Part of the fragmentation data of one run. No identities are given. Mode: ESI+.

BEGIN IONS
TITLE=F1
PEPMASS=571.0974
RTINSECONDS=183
146.0681 2
208.0166 2
226.0252 2
279.0918 5
293.0127 15
295.0075 2
301.0721 100
302.0755 11
303.0706 6
311.0226 2
344.9986 3
END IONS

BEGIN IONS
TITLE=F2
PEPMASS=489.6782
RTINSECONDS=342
268.0966 46
269.0999 7
305.0811 10
314.0854 29
319.0967 21
328.1017 55
329.1042 5
333.1122 55
334.1108 8
342.1171 100
343.1204 11
370.0962 5
388.1070 8
489.6777 7
END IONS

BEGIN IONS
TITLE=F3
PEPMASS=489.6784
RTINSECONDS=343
268.0965 53
269.1000 7
305.0825 12
314.0867 33
316.0849 6
319.0964 21
328.1020 56
333.1126 54
334.1102 9
342.1167 100
343.1194 10
370.0995 6
388.1075 12
489.6773 6
END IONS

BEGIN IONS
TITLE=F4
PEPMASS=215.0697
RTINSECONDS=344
84.9940 15
128.9855 14
131.9276 12
169.0877 11
176.9804 11
184.1102 100
185.1147 12
212.1056 97
213.1103 22
END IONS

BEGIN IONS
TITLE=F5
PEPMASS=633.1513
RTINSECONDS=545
223.0613 10
224.0616 4
225.0547 6
285.0070 4
286.0120 3
299.0601 6
301.0573 3
355.0693 6
356.0663 6
357.0679 12
358.0705 5
360.0366 4
371.1037 3
633.1488 100
END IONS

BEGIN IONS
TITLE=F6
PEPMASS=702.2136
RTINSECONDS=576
73.0472 14
223.0620 24
225.0405 28
281.0519 14
284.8137 14
299.0611 47
341.0193 25
355.0696 100
356.0686 21
357.0634 14
359.0337 23
371.0912 18
372.1044 13
429.0866 23
END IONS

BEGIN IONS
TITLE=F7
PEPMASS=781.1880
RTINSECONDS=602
137.0556 2
147.0646 2
283.0477 2
283.1194 2
284.8131 2
299.0596 2
355.0698 7
356.0651 4
357.0658 3
358.0655 3
359.0252 2
360.0266 2
373.0984 2
781.1875 100
END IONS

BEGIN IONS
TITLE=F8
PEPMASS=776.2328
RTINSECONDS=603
223.0641 19
281.0519 19
285.0135 15
286.0073 12
299.0588 29
341.0236 14
355.0698 100
356.0730 29
357.0683 18
359.0292 24
371.1035 37
373.1022 12
429.0852 20
445.1197 13
END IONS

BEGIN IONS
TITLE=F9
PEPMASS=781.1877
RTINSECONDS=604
123.0392 3
137.0530 2
184.8868 3
225.0641 3
251.1259 2
266.9969 3
285.0072 3
342.0262 3
343.0121 2
355.0712 7
357.0704 7
358.0643 4
431.0883 4
781.1876 100
END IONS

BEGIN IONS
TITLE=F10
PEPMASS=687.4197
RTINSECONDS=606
123.0458 6
179.0668 6
181.0827 7
193.0827 6
197.0782 9
237.1084 7
251.1272 6
267.1180 5
685.3391 9
685.4387 46
685.5354 6
687.4152 100
END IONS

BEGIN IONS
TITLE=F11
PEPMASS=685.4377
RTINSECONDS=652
123.0414 6
147.0016 6
193.0839 6
197.0749 9
223.0963 6
237.1128 7
251.1270 8
265.1055 6
283.1120 8
335.1838 6
353.1581 6
369.1873 6
683.4298 10
685.4380 100
END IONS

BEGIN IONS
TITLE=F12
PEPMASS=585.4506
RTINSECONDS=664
123.0414 6
158.9645 4
177.0906 3
179.0647 4
193.0842 5
197.0764 4
226.9519 3
279.1214 3
309.1268 4
323.1440 3
529.3823 5
582.3560 4
583.3746 7
585.4484 100
END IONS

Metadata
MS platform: maXis
Run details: method: C18 positive ESI maXis; run type: standard; material: standard mix
Data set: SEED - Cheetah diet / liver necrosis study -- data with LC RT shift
